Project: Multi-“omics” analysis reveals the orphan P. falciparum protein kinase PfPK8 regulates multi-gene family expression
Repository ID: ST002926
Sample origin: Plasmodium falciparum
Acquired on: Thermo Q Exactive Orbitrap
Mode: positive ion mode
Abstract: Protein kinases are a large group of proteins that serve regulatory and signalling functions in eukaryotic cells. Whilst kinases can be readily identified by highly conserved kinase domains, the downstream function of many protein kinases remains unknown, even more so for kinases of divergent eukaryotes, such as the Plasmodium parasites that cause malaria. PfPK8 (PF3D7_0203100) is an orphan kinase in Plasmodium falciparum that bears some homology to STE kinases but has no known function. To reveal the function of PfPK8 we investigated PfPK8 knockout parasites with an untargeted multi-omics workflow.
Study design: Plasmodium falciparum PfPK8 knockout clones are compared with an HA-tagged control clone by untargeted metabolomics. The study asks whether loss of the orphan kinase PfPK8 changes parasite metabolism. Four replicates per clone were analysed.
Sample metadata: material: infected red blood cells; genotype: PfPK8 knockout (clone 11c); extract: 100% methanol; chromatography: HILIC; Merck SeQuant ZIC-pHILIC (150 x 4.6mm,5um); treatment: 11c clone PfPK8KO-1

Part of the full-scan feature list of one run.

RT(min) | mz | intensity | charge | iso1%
18.90 | 131.118 | 4.8e6 | 1 | 6
19.67 | 104.107 | 4.7e7 | 1 | 6
19.98 | 265.112 | 1.0e7 | 1 | 13
21.08 | 309.166 | 5.5e6 | 1 | 14
21.08 | 357.250 | 2.7e6 | 1 | 18
21.20 | 175.144 | 2.4e6 | 1 | 8
21.21 | 203.150 | 4.4e6 | 1 | 8
21.49 | 189.160 | 2.2e7 | 1 | 9
22.01 | 133.097 | 5.7e6 | 1 | 6
22.01 | 116.071 | 1.8e6 | 1 | 6
22.67 | 147.113 | 5.4e7 | 1 | 7
22.67 | 130.086 | 8.7e6 | 1 | 6
22.67 | 293.218 | 3.1e6 | 1 | 15
22.73 | 169.095 | 2.1e6 | - | -
23.60 | 175.135 | 1.8e6 | 1 | 5
23.67 | 175.119 | 7.9e7 | 1 | 6
23.67 | 349.231 | 3.2e6 | - | -
23.72 | 175.103 | 1.7e6 | - | -
26.22 | 128.953 | 7.4e7 | 1 | 1
26.22 | 168.946 | 2.6e7 | 1 | 1
26.22 | 318.900 | 1.2e7 | 1 | 4
26.22 | 340.882 | 1.2e7 | 1 | 4
26.22 | 296.918 | 1.2e7 | 1 | 4
26.22 | 526.883 | 7.6e6 | 1 | 9
26.22 | 446.846 | 6.6e6 | 1 | 6
26.22 | 548.865 | 6.0e6 | 1 | 10
26.22 | 464.883 | 5.6e6 | - | -
26.22 | 632.847 | 5.0e6 | 1 | 10
26.22 | 716.830 | 4.3e6 | 1 | 13
26.22 | 486.865 | 4.1e6 | 1 | 7
26.22 | 800.812 | 3.5e6 | 1 | 13
26.22 | 358.918 | 3.5e6 | 1 | 6
26.22 | 424.864 | 3.5e6 | - | -
26.22 | 610.865 | 3.5e6 | 1 | 8
26.22 | 212.936 | 3.4e6 | - | -
26.22 | 570.847 | 3.1e6 | 1 | 10
26.22 | 694.848 | 2.9e6 | 1 | 9
26.22 | 274.935 | 2.1e6 | - | -
26.22 | 778.830 | 2.0e6 | 1 | 14
26.22 | 552.810 | 1.9e6 | 1 | 8
26.22 | 442.901 | 1.8e6 | 1 | 8
26.22 | 508.847 | 1.8e6 | 1 | 6
26.22 | 579.865 | 1.6e6 | 1 | 10
26.23 | 234.918 | 2.7e7 | 1 | 3
26.23 | 274.910 | 1.6e7 | 1 | 3
26.23 | 380.900 | 7.5e6 | 1 | 5
26.23 | 402.882 | 6.5e6 | 1 | 5
26.23 | 252.928 | 4.7e6 | 1 | 3
26.23 | 654.829 | 2.6e6 | - | -
26.23 | 884.795 | 2.4e6 | 1 | 16
26.23 | 674.839 | 1.7e6 | - | -
26.26 | 380.874 | 5.9e6 | - | -
26.94 | 276.832 | 2.5e6 | 1 | 3
26.96 | 176.875 | 1.7e7 | 1 | 1
26.96 | 314.787 | 2.1e6 | 1 | 3
26.96 | 376.788 | 1.9e6 | 1 | 4
26.96 | 232.842 | 1.9e6 | - | -
26.97 | 94.930 | 6.6e6 | - | -
27.97 | 212.095 | 5.1e6 | 1 | 8
28.20 | 276.196 | 3.4e6 | 1 | 20
28.21 | 158.154 | 2.1e6 | - | -
28.21 | 216.179 | 2.0e6 | 1 | 13
28.21 | 149.023 | 1.6e6 | - | -
28.24 | 192.138 | 4.7e6 | 1 | 17
28.24 | 279.159 | 3.2e6 | - | -
28.24 | 145.097 | 3.0e6 | - | -
28.24 | 128.071 | 2.0e6 | - | -
28.26 | 215.175 | 1.3e7 | - | -
28.26 | 340.217 | 2.5e6 | - | -
28.26 | 285.254 | 1.8e6 | 1 | 19
28.27 | 230.248 | 2.1e6 | 1 | 19
28.27 | 313.248 | 1.7e6 | - | -
28.29 | 393.312 | 1.6e6 | - | -
28.30 | 198.149 | 2.2e6 | - | -
28.37 | 227.175 | 3.3e7 | 1 | 13
28.38 | 453.343 | 2.4e8 | 1 | 27
28.38 | 470.370 | 4.9e7 | 1 | 28
28.38 | 401.264 | 3.5e7 | 1 | 24
28.38 | 340.215 | 5.2e6 | 2 | 40
28.38 | 441.343 | 3.8e6 | - | -
28.38 | 698.545 | 2.3e6 | - | -
28.43 | 697.541 | 8.9e6 | - | -
28.44 | 341.764 | 4.9e6 | - | -
28.44 | 340.304 | 4.4e6 | 2 | 40
28.44 | 453.411 | 3.2e6 | - | -
28.44 | 351.250 | 2.9e6 | - | -
28.44 | 682.520 | 2.7e6 | - | -
28.44 | 340.203 | 2.3e6 | - | -
28.44 | 679.635 | 1.9e6 | 1 | 41
28.44 | 453.257 | 1.6e6 | - | -
28.46 | 453.845 | 1.7e7 | - | -
28.49 | 340.316 | 2.1e6 | - | -
28.50 | 144.138 | 6.6e6 | 1 | 12
28.50 | 277.229 | 2.0e6 | - | -
28.50 | 340.716 | 1.9e6 | - | -
28.50 | 299.722 | 1.7e6 | - | -
28.52 | 679.511 | 1.5e8 | 1 | 42
28.52 | 701.494 | 4.5e6 | 1 | 43
28.52 | 469.339 | 3.5e6 | - | -
28.52 | 454.849 | 1.7e6 | - | -
28.52 | 334.259 | 1.6e6 | 2 | 46
28.53 | 696.538 | 2.2e7 | - | -
28.53 | 243.170 | 5.9e6 | - | -
28.53 | 597.434 | 2.0e6 | 1 | 39
28.55 | 340.259 | 3.0e8 | 1 | 9
28.55 | 371.265 | 5.9e6 | - | -
28.55 | 299.220 | 4.5e6 | - | -
28.55 | 462.349 | 2.4e6 | 2 | 56
28.55 | 453.409 | 2.2e6 | 1 | 28
28.55 | 724.570 | 2.2e6 | 1 | 47
28.56 | 276.728 | 6.0e6 | - | -
28.56 | 475.325 | 1.9e6 | - | -
28.58 | 348.257 | 3.2e6 | 1 | 32
28.58 | 412.304 | 3.1e6 | 2 | 49
28.58 | 339.251 | 2.2e6 | - | -
28.59 | 340.761 | 1.2e8 | 2 | 23
28.59 | 200.201 | 5.5e6 | 1 | 13
28.59 | 172.170 | 5.0e6 | 1 | 11
28.62 | 453.396 | 1.9e6 | - | -
28.65 | 331.254 | 3.1e6 | - | -
30.28 | 151.032 | 3.1e6 | 1 | 7
